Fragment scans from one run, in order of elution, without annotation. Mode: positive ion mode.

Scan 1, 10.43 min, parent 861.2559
861.2675; 100 | 859.6127; 27 | 859.2809; 21 | 858.7148; 3 | 858.6776; 4 | 858.6276; 8 |
858.3481; 3 | 857.5903; 5 | 857.2859; 4 | 853.5804; 6 | 803.8929; 7 | 803.5547; 6 |
803.2228; 19 | 802.8923; 7 | 795.5436; 7 | 719.4934; 3 | 563.3743; 4 | 561.5206; 4 |
560.5007; 3 | 559.5118; 5 | 525.3466; 4 | 496.3371; 5 | 467.3136; 6 | 447.2909; 9 |
273.1915; 4 | 233.1729; 3 | 117.0914; 5 | 99.0785; 4

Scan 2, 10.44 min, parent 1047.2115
1047.2106; 100 | 1045.2378; 19 | 1044.7351; 29 | 1044.2404; 18 | 1042.7716; 3 | 1027.7058; 3 |
1025.2147; 4 | 1024.7214; 3 | 1024.2194; 10 | 1023.7094; 7 | 1017.6691; 3 | 979.6572; 3 |
960.6786; 3 | 861.6104; 2 | 853.5989; 3 | 735.4941; 3 | 706.5074; 2 | 702.4537; 3 |
621.4389; 3 | 619.4003; 3 | 563.3922; 4 | 559.5026; 4 | 487.3542; 3 | 258.1617; 4 |
240.1710; 3 | 235.1526; 3 | 87.0437; 17 | 81.0300; 3

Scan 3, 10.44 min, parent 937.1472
937.1385; 100 | 935.1743; 15 | 935.0964; 11 | 935.0441; 6 | 934.7615; 8 | 934.6858; 21 |
934.2921; 8 | 934.1836; 11 | 934.1375; 11 | 933.7558; 5 | 933.6737; 13 | 933.1359; 6 |
932.6398; 7 | 914.1485; 7 | 913.6291; 5 | 905.5836; 5 | 902.1038; 6 | 860.0588; 6 |
822.2139; 5 | 617.0874; 5 | 614.4564; 5 | 582.3818; 5 | 559.5140; 8 | 391.2500; 5 |
227.1401; 5 | 183.0229; 5 | 157.1261; 8 | 143.1067; 7

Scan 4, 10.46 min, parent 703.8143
703.8169; 53 | 701.4251; 13 | 699.1819; 13 | 698.8226; 13 | 679.4656; 15 | 621.4274; 13 |
563.3748; 13 | 505.3325; 16 | 496.3448; 13 | 475.2896; 12 | 467.3088; 15 | 438.2838; 20 |
389.2540; 15 | 380.2459; 12 | 365.1348; 100 | 325.2231; 29 | 273.1818; 13 | 258.1636; 19 |
229.1403; 16 | 215.1638; 18 | 203.1322; 13 | 200.1226; 17 | 186.1252; 30 | 175.1324; 23 |
117.0876; 34 | 87.0441; 48 | 81.0301; 29

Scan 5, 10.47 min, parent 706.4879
706.4869; 100 | 704.9777; 3 | 704.8367; 9 | 704.4974; 9 | 704.2145; 2 | 704.1548; 9 |
703.8188; 7 | 699.5034; 2 | 679.4598; 3 | 621.4196; 2 | 563.3757; 2 | 467.3156; 3 |
409.7665; 2 | 389.2569; 3 | 366.1397; 5 | 365.1392; 13 | 363.9164; 2 | 325.2243; 2 |
306.2114; 2 | 258.1631; 2 | 247.8328; 2 | 244.1644; 3 | 215.1462; 3 | 186.1243; 2 |
175.1345; 3 | 117.0930; 5 | 87.0438; 5 | 81.0309; 6

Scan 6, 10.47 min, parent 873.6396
872.1132; 2 | 871.6243; 6 | 871.2281; 3 | 871.1136; 7 | 870.6042; 10 | 870.1075; 3 |
869.6464; 3 | 869.4183; 3 | 860.1188; 2 | 855.5911; 2 | 851.0937; 2 | 835.5521; 3 |
822.5369; 2 | 821.5969; 2 | 817.5499; 3 | 782.8011; 2 | 712.6801; 2 | 705.7964; 4 |
563.3950; 5 | 561.5254; 8 | 560.5235; 34 | 559.5209; 100 | 559.4066; 4 | 445.2805; 2 |
348.2137; 3 | 337.1062; 6 | 330.2411; 2 | 314.2054; 3

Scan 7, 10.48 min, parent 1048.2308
1048.2303; 100 | 1046.7040; 92 | 1046.6118; 4 | 1046.3920; 2 | 1046.2439; 5 | 1046.0045; 2 |
1045.7462; 12 | 1045.5255; 2 | 1045.2406; 13 | 1045.0312; 3 | 1044.7260; 17 | 1044.2275; 6 |
1025.1890; 2 | 1024.7035; 2 | 1024.2139; 2 | 1023.7031; 6 | 853.5979; 4 | 797.5463; 2 |
795.5293; 2 | 679.4669; 4 | 622.4340; 2 | 621.4258; 2 | 505.3269; 2 | 384.2446; 2 |
117.0901; 4 | 87.0452; 4

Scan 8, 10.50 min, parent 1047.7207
1047.7258; 100 | 1045.7458; 12 | 1045.2734; 10 | 1045.2386; 7 | 1044.7346; 11 | 1044.2302; 8 |
1041.4740; 2 | 1027.7101; 2 | 1025.2019; 1 | 1024.6802; 2 | 1024.2039; 5 | 1023.7165; 3 |
1023.6646; 1 | 960.1458; 2 | 913.4563; 1 | 911.6266; 2 | 881.5850; 2 | 853.5941; 2 |
843.1472; 1 | 737.5056; 2 | 622.4203; 1 | 621.4279; 1 | 389.2480; 1 | 332.2038; 2 |
175.1335; 1 | 132.9927; 1 | 117.0890; 3 | 99.0822; 1

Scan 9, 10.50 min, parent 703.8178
703.8218; 50 | 701.4640; 28 | 698.8213; 38 | 680.4758; 23 | 679.4617; 28 | 621.4244; 33 |
525.3621; 23 | 505.3405; 32 | 497.3324; 24 | 496.3361; 27 | 467.8148; 29 | 467.3131; 24 |
447.2904; 31 | 438.2962; 31 | 365.1361; 100 | 306.2094; 23 | 305.8716; 51 | 273.1885; 35 |
267.1786; 28 | 247.8271; 23 | 244.1690; 28 | 233.1772; 30 | 215.1461; 47 | 157.1232; 28 |
117.0887; 70 | 99.0802; 35 | 87.0447; 54 | 81.0315; 31

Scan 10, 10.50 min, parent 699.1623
697.1447; 38 | 696.8051; 77 | 696.4744; 86 | 696.1409; 90 | 621.4279; 44 | 563.3743; 83 |
560.5311; 38 | 559.5125; 92 | 525.3564; 49 | 505.3391; 56 | 467.3206; 44 | 447.2962; 58 |
438.2914; 84 | 409.2615; 60 | 389.2532; 55 | 380.2285; 43 | 351.2256; 57 | 331.2228; 44 |
305.8734; 49 | 287.1806; 48 | 244.1669; 47 | 233.1777; 95 | 226.9520; 53 | 186.1270; 63 |
175.1325; 53 | 117.0893; 87 | 99.0798; 55 | 87.0443; 100

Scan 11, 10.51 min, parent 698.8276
696.9882; 18 | 696.8077; 16 | 696.6605; 16 | 696.4705; 42 | 696.1461; 33 | 621.4180; 34 |
560.5154; 17 | 559.5237; 37 | 554.3832; 24 | 524.3517; 15 | 467.8096; 23 | 467.3086; 23 |
448.3072; 16 | 447.2906; 19 | 438.2914; 28 | 429.2874; 16 | 389.2478; 20 | 371.2347; 19 |
351.2300; 22 | 313.2053; 24 | 286.8567; 15 | 267.1788; 22 | 175.1363; 31 | 159.1399; 16 |
117.0893; 35 | 99.0795; 25 | 87.0442; 100 | 81.0318; 43

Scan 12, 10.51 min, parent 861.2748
861.2658; 100 | 859.6804; 3 | 859.6130; 18 | 859.2803; 12 | 858.5778; 5 | 858.2001; 3 |
857.6794; 6 | 857.5728; 3 | 804.2315; 5 | 803.9023; 6 | 803.5568; 9 | 803.2252; 11 |
802.8920; 7 | 802.5347; 3 | 795.5424; 5 | 699.9917; 3 | 679.4684; 4 | 612.4455; 4 |
583.3916; 4 | 559.5118; 4 | 554.3670; 4 | 467.3184; 3 | 421.9639; 3 | 409.7740; 3 |
273.1976; 3 | 233.1801; 3 | 117.0928; 3 | 101.0963; 4

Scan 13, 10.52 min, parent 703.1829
699.9739; 28 | 699.4874; 34 | 679.4669; 44 | 563.3708; 44 | 505.3333; 58 | 496.3347; 35 |
467.3132; 53 | 447.2917; 50 | 438.2953; 27 | 409.2660; 26 | 389.2518; 25 | 380.2471; 26 |
371.2394; 36 | 365.1360; 100 | 325.2184; 42 | 302.2087; 30 | 273.1890; 33 | 267.1767; 47 |
247.8309; 38 | 244.1685; 39 | 233.1722; 25 | 186.1253; 23 | 175.1325; 33 | 157.1210; 28 |
117.0907; 91 | 101.0959; 25 | 87.0447; 76 | 81.0302; 47

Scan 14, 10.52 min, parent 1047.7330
1047.7290; 100 | 1045.7576; 20 | 1045.6094; 2 | 1045.2528; 15 | 1045.0923; 1 | 1044.7258; 10 |
1044.2244; 13 | 1027.7125; 1 | 1024.7122; 1 | 1024.2000; 3 | 1023.7145; 1 | 1018.7119; 1 |
970.6740; 1 | 913.6196; 1 | 911.6401; 2 | 853.5922; 1 | 804.2723; 1 | 795.5258; 2 |
737.5043; 1 | 680.4803; 1 | 679.4675; 1 | 505.3354; 1 | 417.2452; 1 | 389.2551; 2 |
381.1335; 1 | 371.2422; 1 | 203.1279; 2 | 87.0439; 2

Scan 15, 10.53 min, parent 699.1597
696.6128; 30 | 696.4689; 37 | 679.4702; 57 | 560.5259; 33 | 559.5190; 52 | 505.3338; 38 |
496.3377; 33 | 467.3141; 57 | 447.2937; 90 | 438.2922; 36 | 409.7757; 34 | 409.2673; 35 |
389.2499; 67 | 331.2122; 53 | 325.2245; 35 | 305.8710; 48 | 273.1942; 31 | 257.1688; 45 |
248.1676; 33 | 233.1719; 34 | 228.8194; 33 | 215.1452; 40 | 203.1293; 30 | 117.0901; 61 |
115.0734; 30 | 99.0788; 37 | 87.0434; 100 | 81.0311; 35

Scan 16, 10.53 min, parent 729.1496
727.5697; 4 | 727.4790; 41 | 727.0236; 5 | 726.9651; 4 | 726.4825; 7 | 725.8138; 8 |
725.4953; 17 | 725.1516; 7 | 707.4808; 8 | 707.1630; 13 | 706.8307; 23 | 706.4938; 35 |
706.1492; 29 | 706.0610; 4 | 705.8135; 4 | 705.4623; 13 | 705.0014; 4 | 704.4771; 4 |
687.4487; 10 | 686.4364; 35 | 685.4371; 100 | 684.9330; 5 | 663.4464; 4 | 614.4785; 5 |
583.8689; 3 | 333.2090; 4 | 329.1996; 4 | 270.7184; 4

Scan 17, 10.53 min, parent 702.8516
699.9836; 60 | 679.4641; 100 | 621.4258; 74 | 563.3792; 69 | 554.3663; 50 | 525.8562; 80 |
525.3579; 52 | 467.8121; 47 | 467.3098; 73 | 447.2971; 50 | 438.7879; 54 | 438.2913; 60 |
409.2658; 56 | 389.2502; 66 | 380.2491; 53 | 365.1365; 93 | 351.2281; 48 | 331.2255; 59 |
325.2231; 61 | 313.1982; 50 | 247.8344; 60 | 233.1768; 55 | 215.1469; 60 | 186.1256; 57 |
175.1315; 54 | 117.0919; 88 | 115.0747; 74 | 87.0446; 72

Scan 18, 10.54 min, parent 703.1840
699.4786; 56 | 680.4615; 38 | 679.4641; 77 | 621.4232; 65 | 583.3993; 45 | 564.3823; 41 |
563.3770; 65 | 505.3394; 54 | 496.3336; 50 | 467.3117; 45 | 447.2957; 98 | 438.2885; 69 |
409.7676; 39 | 389.2550; 70 | 383.2664; 46 | 380.2514; 59 | 365.1384; 91 | 325.2217; 40 |
305.8757; 42 | 286.8604; 49 | 273.1932; 40 | 267.1769; 45 | 247.8291; 47 | 186.1236; 42 |
117.0919; 100 | 101.0967; 44 | 99.0797; 37 | 87.0434; 71

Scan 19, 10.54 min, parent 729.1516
727.4758; 44 | 727.3734; 6 | 726.9976; 4 | 726.8428; 5 | 726.6017; 5 | 726.5480; 6 |
726.4947; 11 | 726.1627; 10 | 726.0228; 4 | 725.5944; 5 | 725.4933; 10 | 725.1592; 18 |
706.8200; 22 | 706.4891; 31 | 706.4330; 4 | 706.1499; 44 | 705.4582; 10 | 687.4464; 8 |
686.4395; 48 | 685.4410; 100 | 685.3479; 6 | 516.8550; 4 | 496.3367; 5 | 455.9270; 4 |
305.8833; 5 | 145.0921; 5 | 90.0640; 4 | 87.0431; 8

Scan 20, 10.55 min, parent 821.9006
820.2354; 100 | 819.9116; 59 | 819.2466; 21 | 818.7230; 20 | 818.5757; 27 | 817.6904; 21 |
816.4619; 14 | 807.0596; 14 | 806.5856; 18 | 804.2261; 14 | 803.9281; 26 | 803.5533; 41 |
803.2261; 64 | 802.8876; 50 | 790.3884; 18 | 785.5140; 19 | 764.5219; 17 | 707.4222; 16 |
706.8296; 35 | 706.4873; 17 | 602.8018; 14 | 397.3185; 14 | 381.7592; 20 | 332.9060; 15 |
271.7962; 14 | 200.1199; 17 | 157.1189; 15 | 87.0451; 44

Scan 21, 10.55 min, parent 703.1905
699.4821; 54 | 679.4598; 84 | 621.4189; 60 | 563.3798; 39 | 525.3542; 49 | 505.3329; 51 |
496.3310; 41 | 467.8085; 41 | 467.3086; 45 | 447.2971; 100 | 409.2726; 47 | 389.2557; 48 |
365.1365; 95 | 363.9140; 39 | 325.2183; 78 | 273.1873; 38 | 267.1781; 67 | 248.1673; 40 |
244.1689; 55 | 233.1736; 60 | 215.1468; 48 | 186.1241; 42 | 175.1333; 83 | 117.0913; 92 |
101.0960; 52 | 99.0800; 59 | 87.0423; 62 | 81.0310; 53

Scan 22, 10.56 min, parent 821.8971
821.8857; 100 | 820.2391; 33 | 819.8997; 24 | 819.6028; 4 | 819.2635; 6 | 819.0778; 9 |
818.9448; 4 | 818.9003; 7 | 818.6064; 5 | 818.5588; 5 | 805.5477; 4 | 803.5792; 9 |
803.2269; 17 | 802.8874; 7 | 788.6891; 4 | 773.9074; 4 | 749.5098; 4 | 727.9952; 4 |
706.1339; 4 | 705.8079; 6 | 582.3766; 4 | 337.0952; 7 | 330.7329; 5 | 273.1942; 5 |
226.9530; 5 | 205.1344; 5 | 177.1604; 5 | 87.0442; 11

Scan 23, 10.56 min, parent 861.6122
861.6041; 100 | 859.9508; 21 | 859.6956; 4 | 859.6187; 18 | 859.2771; 16 | 858.0919; 5 |
857.5840; 3 | 853.6031; 4 | 803.8886; 5 | 803.5538; 5 | 803.2120; 6 | 802.8782; 8 |
738.5078; 3 | 707.1625; 4 | 670.9725; 7 | 583.3915; 3 | 563.3785; 4 | 559.5135; 3 |
554.3796; 6 | 505.3391; 3 | 467.3035; 3 | 441.3041; 3 | 371.2469; 5 | 286.8671; 3 |
273.1601; 3 | 175.1326; 3 | 101.0980; 3 | 99.0808; 4

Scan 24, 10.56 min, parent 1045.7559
1045.7472; 100 | 1044.2389; 28 | 1043.7467; 14 | 1041.7566; 15 | 1027.7052; 18 | 1024.2166; 12 |
1023.7065; 11 | 1018.2316; 11 | 969.6870; 13 | 911.6440; 22 | 854.5891; 23 | 853.6061; 26 |
795.5464; 17 | 738.4877; 21 | 737.5162; 25 | 679.4540; 26 | 621.4099; 30 | 563.3808; 17 |
505.3354; 28 | 447.3018; 24 | 429.2920; 14 | 274.1794; 16 | 197.1146; 12 | 186.1230; 13 |
117.0899; 18 | 103.9350; 12 | 99.0797; 14 | 81.0324; 18

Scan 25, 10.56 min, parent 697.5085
695.9790; 35 | 695.4695; 65 | 679.4647; 29 | 563.3743; 30 | 559.5187; 33 | 554.3671; 28 |
525.3588; 31 | 505.3416; 64 | 496.3307; 33 | 467.3126; 100 | 447.2907; 55 | 438.2921; 86 |
429.2830; 29 | 380.7688; 32 | 331.2439; 29 | 325.2172; 29 | 305.8735; 33 | 286.8549; 29 |
273.1927; 36 | 267.1746; 32 | 247.8311; 35 | 244.1663; 27 | 233.1770; 89 | 215.1614; 31 |
175.1326; 52 | 157.1085; 39 | 117.0914; 73 | 99.0798; 42

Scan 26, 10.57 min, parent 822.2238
822.2231; 100 | 820.7170; 5 | 820.5750; 53 | 820.4634; 5 | 820.2371; 45 | 819.9041; 29 |
819.8386; 6 | 819.8096; 5 | 819.6622; 6 | 819.6213; 6 | 819.2687; 5 | 818.9282; 9 |
818.5654; 10 | 803.9052; 10 | 803.5675; 17 | 803.2223; 34 | 802.8836; 22 | 713.4634; 5 |
706.8271; 7 | 641.4454; 5 | 261.1699; 6 | 200.1294; 12 | 145.0836; 5 | 117.0792; 6 |
101.0724; 6 | 99.0789; 9 | 87.0440; 15 | 81.0325; 6

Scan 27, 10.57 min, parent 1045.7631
1045.7579; 100 | 1044.2250; 35 | 1042.3197; 7 | 1028.7216; 7 | 1025.2275; 11 | 1024.1985; 12 |
1023.7244; 8 | 1010.7458; 8 | 970.6961; 7 | 969.6837; 8 | 854.5894; 11 | 853.5649; 10 |
795.5391; 18 | 738.5027; 17 | 737.5147; 12 | 679.4612; 29 | 563.3685; 10 | 545.3537; 8 |
505.3324; 12 | 448.3059; 9 | 261.1718; 8 | 226.0361; 8 | 212.1461; 6 | 200.1296; 9 |
175.1332; 13 | 117.0890; 8 | 87.0412; 23 | 81.0726; 8

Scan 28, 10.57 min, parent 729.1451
727.4800; 63 | 727.1739; 7 | 726.5063; 8 | 726.4688; 6 | 726.1463; 11 | 725.8104; 14 |
725.4865; 35 | 725.1821; 15 | 708.4415; 5 | 707.8188; 14 | 707.4963; 9 | 707.3480; 5 |
707.1461; 18 | 706.8232; 54 | 706.4911; 80 | 706.1547; 65 | 705.7731; 7 | 705.4632; 10 |
703.9850; 5 | 687.4410; 15 | 686.4418; 34 | 686.3778; 5 | 685.4388; 100 | 335.2228; 6 |
254.7819; 6 | 175.1312; 7 | 88.0494; 10 | 87.0440; 14

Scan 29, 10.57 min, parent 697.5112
695.9677; 33 | 694.4715; 42 | 621.4313; 73 | 563.3773; 31 | 559.5208; 45 | 554.3754; 31 |
545.3745; 44 | 525.8515; 32 | 525.3444; 34 | 505.3289; 61 | 467.3030; 36 | 447.2935; 36 |
438.7922; 56 | 438.2905; 58 | 409.7704; 60 | 409.2680; 34 | 389.2572; 32 | 331.2269; 42 |
313.1972; 48 | 302.2095; 47 | 267.1796; 100 | 247.8331; 66 | 233.1755; 46 | 215.1516; 46 |
175.1344; 39 | 159.1357; 35 | 157.1233; 35 | 87.0449; 61

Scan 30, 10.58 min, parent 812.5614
812.5540; 100 | 810.8885; 26 | 810.6722; 16 | 810.5729; 35 | 810.0888; 22 | 809.6561; 25 |
809.5517; 30 | 809.2921; 42 | 808.5533; 24 | 729.0041; 18 | 700.6940; 26 | 648.7913; 17 |
611.3936; 22 | 599.3096; 16 | 585.3890; 19 | 510.8506; 17 | 501.3140; 17 | 336.9804; 25 |
229.1409; 23 | 217.1347; 18 | 200.1246; 16 | 186.1218; 18 | 175.1315; 24 | 131.0829; 17 |
117.0923; 16 | 115.9688; 16 | 99.0818; 28 | 87.0344; 24

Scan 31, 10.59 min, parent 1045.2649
1043.6963; 32 | 1043.2887; 56 | 1043.2198; 48 | 1043.1722; 31 | 1042.7731; 100 | 1042.2810; 32 |
1027.5056; 32 | 1024.7458; 32 | 969.6865; 55 | 911.6246; 64 | 854.6002; 62 | 853.5972; 38 |
795.5332; 74 | 737.5064; 69 | 680.4707; 43 | 679.4601; 83 | 621.4207; 69 | 620.4297; 29 |
563.3730; 35 | 534.3741; 34 | 447.2983; 45 | 371.2473; 52 | 331.2137; 56 | 291.2268; 36 |
186.1265; 35 | 99.0799; 72 | 83.0879; 36 | 81.0319; 40

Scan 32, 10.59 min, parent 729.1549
727.5944; 12 | 727.4734; 65 | 727.3957; 5 | 726.4936; 13 | 726.1537; 20 | 725.8372; 34 |
725.4957; 41 | 725.1595; 21 | 724.8397; 7 | 707.4799; 13 | 707.1533; 27 | 706.8161; 62 |
706.4842; 82 | 706.1528; 100 | 705.8046; 14 | 704.9940; 7 | 704.4468; 6 | 689.4446; 12 |
687.4502; 17 | 686.4430; 42 | 685.4394; 70 | 685.3309; 6 | 675.4529; 7 | 559.5146; 7 |
538.3627; 5 | 337.1093; 13 | 87.0444; 12

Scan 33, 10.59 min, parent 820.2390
820.2433; 84 | 818.5846; 75 | 817.7157; 28 | 817.5910; 47 | 817.2647; 26 | 817.0671; 39 |
816.6350; 26 | 816.5601; 100 | 816.3632; 28 | 816.0604; 78 | 803.8938; 26 | 803.5450; 29 |
803.2234; 86 | 803.0217; 26 | 802.8908; 48 | 791.2383; 32 | 787.0302; 27 | 780.8931; 26 |
776.0274; 39 | 680.1314; 28 | 588.3868; 26 | 481.3162; 28 | 371.2394; 28 | 336.9891; 28 |
307.8765; 27 | 271.1584; 25 | 88.0468; 32 | 87.0434; 41

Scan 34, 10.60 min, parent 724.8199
724.8248; 95 | 723.1796; 22 | 722.8213; 8 | 722.5236; 13 | 721.6155; 12 | 721.5104; 15 |
707.1462; 8 | 706.8394; 27 | 706.4870; 78 | 706.1516; 39 | 686.4379; 57 | 685.4366; 100 |
664.4581; 6 | 663.4438; 7 | 587.5627; 6 | 467.7012; 6 | 397.3856; 10 | 389.2516; 6 |
365.1337; 7 | 296.7293; 6 | 233.1712; 8 | 229.1425; 11 | 175.1341; 11 | 115.0778; 10 |
87.0452; 21 | 81.0302; 12

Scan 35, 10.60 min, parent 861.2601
861.2664; 100 | 859.6157; 23 | 859.2756; 14 | 859.1346; 4 | 858.9470; 7 | 858.5981; 6 |
853.6037; 5 | 803.9128; 5 | 803.5544; 7 | 803.2237; 12 | 802.8884; 8 | 795.5501; 5 |
737.5192; 5 | 670.9572; 4 | 641.4325; 3 | 612.9193; 4 | 583.8999; 5 | 583.4040; 4 |
554.8843; 3 | 525.3610; 4 | 460.6547; 3 | 448.2941; 4 | 438.2928; 4 | 402.9493; 4 |
389.2439; 3 | 364.2552; 3 | 158.1145; 4 | 117.0904; 5

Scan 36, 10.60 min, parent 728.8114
726.5035; 11 | 726.4424; 6 | 726.1711; 18 | 726.0082; 9 | 725.8243; 36 | 725.7734; 7 |
725.6171; 5 | 725.4918; 88 | 725.4109; 6 | 725.1554; 69 | 724.8435; 10 | 724.8058; 9 |
707.4643; 11 | 707.1570; 22 | 706.9922; 5 | 706.8257; 30 | 706.4902; 100 | 706.4312; 8 |
706.3589; 5 | 706.1571; 47 | 704.9098; 6 | 703.8363; 6 | 687.4530; 6 | 686.4442; 42 |
685.4376; 78 | 337.1095; 13 | 247.8314; 5 | 87.0426; 6

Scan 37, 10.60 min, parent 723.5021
723.5084; 15 | 721.9974; 10 | 721.6132; 10 | 721.5084; 29 | 720.9576; 11 | 720.1662; 7 |
719.9897; 11 | 719.5813; 9 | 719.5013; 8 | 709.8190; 9 | 706.1475; 33 | 686.4418; 35 |
685.4372; 100 | 503.3223; 7 | 496.3108; 8 | 457.2317; 7 | 438.2822; 11 | 364.2271; 7 |
337.1016; 20 | 101.0939; 10 | 87.0434; 18

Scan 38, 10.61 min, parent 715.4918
715.4871; 100 | 713.5661; 24 | 713.4532; 16 | 712.9760; 16 | 712.8039; 17 | 712.5892; 27 |
712.4728; 25 | 712.1434; 27 | 711.8087; 61 | 711.5832; 12 | 707.5010; 15 | 695.4868; 11 |
680.9855; 11 | 651.9659; 10 | 539.3452; 10 | 475.3124; 11 | 446.2643; 14 | 389.2598; 23 |
334.8571; 10 | 315.2015; 10 | 244.1678; 20 | 175.1297; 13 | 157.0993; 10 | 148.9848; 10 |
100.0820; 10 | 87.0526; 10 | 81.0305; 12

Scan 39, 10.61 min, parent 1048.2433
1048.2352; 100 | 1046.7034; 8 | 1046.4078; 1 | 1046.2585; 10 | 1046.1650; 1 | 1045.7539; 17 |
1045.2523; 12 | 1044.7653; 1 | 1044.7285; 2 | 1044.2330; 2 | 1027.7201; 1 | 970.6738; 1 |
965.6606; 1 | 912.6453; 1 | 911.6401; 1 | 868.2689; 1 | 853.5782; 1 | 795.5500; 2 |
748.8558; 1 | 737.5111; 2 | 679.4689; 2 | 564.3802; 1 | 563.3823; 1 | 505.3402; 1 |
291.2164; 1 | 117.0933; 1 | 100.0816; 1 | 99.0791; 1

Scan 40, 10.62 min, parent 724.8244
724.8205; 84 | 723.1733; 16 | 722.5246; 10 | 722.4559; 9 | 721.8542; 6 | 721.5961; 7 |
721.5008; 13 | 707.4864; 8 | 706.8202; 24 | 706.4931; 42 | 706.1584; 25 | 687.3014; 6 |
686.4452; 40 | 685.4379; 100 | 515.3202; 7 | 496.3316; 7 | 447.3027; 8 | 409.2753; 8 |
343.2045; 6 | 257.1697; 11 | 226.9501; 7 | 87.0450; 27

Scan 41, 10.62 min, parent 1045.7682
1044.2235; 43 | 1043.7434; 32 | 1042.7675; 35 | 1029.7340; 30 | 970.6780; 71 | 969.6768; 39 |
913.6619; 47 | 912.6371; 55 | 911.6401; 36 | 911.5170; 30 | 795.5528; 100 | 795.4905; 41 |
737.4980; 59 | 706.1544; 32 | 680.4650; 50 | 679.4590; 75 | 621.4245; 60 | 561.3596; 37 |
505.3378; 48 | 503.3130; 30 | 447.2930; 64 | 427.2724; 36 | 241.0354; 33 | 233.1818; 42 |
177.1232; 40 | 161.0156; 28 | 117.0901; 52 | 87.0444; 40

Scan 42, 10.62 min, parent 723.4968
723.5020; 30 | 721.8148; 6 | 721.6248; 16 | 721.5921; 13 | 721.5067; 15 | 720.4760; 9 |
720.0008; 7 | 719.5024; 11 | 706.8179; 16 | 706.4854; 11 | 706.1448; 28 | 704.4817; 7 |
686.4500; 22 | 685.4365; 100 | 655.1575; 7 | 431.2944; 8 | 383.0108; 7 | 255.1584; 7 |
200.1271; 10 | 157.1236; 7 | 87.0437; 21

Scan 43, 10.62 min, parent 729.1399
727.6013; 10 | 727.4736; 62 | 727.1761; 8 | 726.8383; 13 | 726.5020; 16 | 726.1686; 42 |
725.8267; 77 | 725.7680; 18 | 725.6105; 7 | 725.5709; 8 | 725.4892; 99 | 725.4248; 8 |
725.1558; 45 | 707.7178; 7 | 707.5372; 10 | 707.4865; 27 | 707.1530; 30 | 706.8223; 39 |
706.4898; 71 | 706.4194; 11 | 706.1524; 66 | 706.0840; 7 | 705.4860; 13 | 704.9853; 9 |
687.4371; 18 | 686.4377; 68 | 685.4395; 100 | 278.1098; 8

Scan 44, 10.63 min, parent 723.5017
723.4946; 61 | 721.7506; 21 | 721.6075; 37 | 721.4798; 37 | 719.9995; 21 | 719.6764; 18 |
707.2476; 20 | 707.1599; 22 | 706.4968; 38 | 706.1473; 55 | 704.4677; 23 | 686.4393; 83 |
685.4354; 100 | 395.2613; 20 | 258.1705; 21 | 257.9979; 20 | 233.1809; 31 | 203.1336; 20 |
200.1213; 29 | 186.1246; 23 | 157.1218; 20 | 87.0433; 57 | 81.0293; 29

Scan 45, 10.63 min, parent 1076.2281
1076.2263; 100 | 1074.2512; 25 | 1073.7485; 23 | 1073.6797; 6 | 1073.2471; 9 | 1072.8435; 5 |
1068.3468; 6 | 1054.2637; 5 | 1053.7336; 5 | 1053.2373; 6 | 1052.7314; 5 | 1048.2430; 12 |
1047.7878; 5 | 1047.7145; 10 | 1042.9850; 5 | 864.0395; 5 | 853.6405; 6 | 804.8966; 5 |
765.5068; 7 | 653.0825; 6 | 487.0290; 4 | 389.2736; 5 | 340.9643; 6 | 255.1542; 5 |
203.1282; 7 | 203.1045; 6 | 200.1296; 7 | 87.0438; 18

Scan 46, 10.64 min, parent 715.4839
715.4906; 100 | 713.8157; 28 | 713.5767; 23 | 713.3835; 16 | 712.4892; 20 | 712.4465; 28 |
712.1530; 45 | 711.8335; 36 | 711.5151; 16 | 691.6655; 18 | 644.9800; 20 | 563.3770; 17 |
495.3266; 18 | 491.4992; 16 | 403.2580; 14 | 401.2589; 18 | 312.2876; 13 | 301.7192; 13 |
301.2016; 14 | 258.1603; 20 | 247.8347; 19 | 243.0616; 16 | 200.1190; 13 | 173.1205; 14 |
117.0911; 24 | 99.0823; 20 | 87.0429; 30 | 81.0308; 20

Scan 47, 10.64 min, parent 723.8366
723.8378; 55 | 722.1877; 14 | 721.8508; 10 | 721.6406; 14 | 721.5884; 13 | 721.5108; 48 |
706.8199; 16 | 706.4819; 22 | 706.1536; 29 | 686.4401; 25 | 685.4408; 100 | 379.2389; 10 |
319.2136; 11 | 261.1677; 13 | 233.1815; 14 | 229.1320; 10 | 215.1451; 9 | 200.1216; 10 |
117.0927; 21 | 101.0947; 14 | 87.0429; 21 | 81.0294; 11

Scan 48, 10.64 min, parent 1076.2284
1076.2402; 100 | 1074.2745; 20 | 1073.7566; 21 | 1073.2418; 17 | 1072.2656; 5 | 1053.7433; 5 |
1053.6869; 5 | 1050.1849; 6 | 1048.7319; 9 | 1048.2296; 12 | 1047.7119; 6 | 1045.0708; 5 |
983.4813; 7 | 974.3193; 5 | 876.5978; 5 | 856.1155; 4 | 822.9904; 4 | 805.5370; 6 |
706.4993; 4 | 458.2691; 4 | 429.3024; 4 | 371.2425; 9 | 287.1916; 5 | 200.1212; 4 |
170.0895; 4 | 156.0929; 4 | 119.0041; 4 | 87.0455; 6

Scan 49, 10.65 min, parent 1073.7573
1073.7510; 100 | 1069.7191; 51 | 1067.7462; 39 | 1053.7546; 56 | 1052.7499; 62 | 1026.1748; 32 |
986.9638; 33 | 967.0308; 36 | 927.5832; 33 | 909.6441; 41 | 905.2849; 42 | 900.6094; 32 |
888.2885; 39 | 822.5869; 38 | 803.2080; 56 | 787.5452; 41 | 707.4515; 46 | 706.4831; 39 |
533.3270; 33 | 480.7790; 35 | 399.2409; 31 | 337.1098; 41 | 309.2708; 31 | 287.1839; 35 |
203.1340; 58 | 200.1251; 44 | 158.1312; 33 | 87.0422; 51

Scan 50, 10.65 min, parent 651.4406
651.4493; 11 | 649.4412; 5 | 649.1061; 3 | 648.4395; 11 | 648.1129; 5 | 647.4119; 2 |
339.1014; 3 | 338.1105; 29 | 337.1049; 100 | 337.0293; 2 | 322.2305; 2

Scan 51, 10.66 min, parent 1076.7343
1076.7350; 100 | 1074.7858; 11 | 1074.7002; 6 | 1074.3304; 9 | 1074.2622; 25 | 1074.0620; 4 |
1073.7560; 32 | 1073.3743; 6 | 1073.2574; 20 | 1072.7766; 5 | 1053.7257; 4 | 1053.2166; 6 |
1052.7379; 5 | 1048.2528; 6 | 1047.7280; 9 | 1047.2032; 3 | 1009.0452; 3 | 990.6777; 5 |
918.9251; 4 | 893.6325; 4 | 875.2736; 4 | 860.9708; 5 | 804.2292; 4 | 740.2070; 5 |
526.3533; 5 | 486.7721; 4 | 202.8804; 4 | 87.0438; 9

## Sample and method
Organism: Homo sapiens
Acquired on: maXis
Preparation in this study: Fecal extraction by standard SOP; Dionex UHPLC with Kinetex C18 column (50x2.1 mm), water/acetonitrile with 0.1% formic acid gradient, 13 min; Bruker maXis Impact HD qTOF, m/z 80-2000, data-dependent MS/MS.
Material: feces
Study: Danone fermentation study
Tags: fecal, fermentation, fermented foods
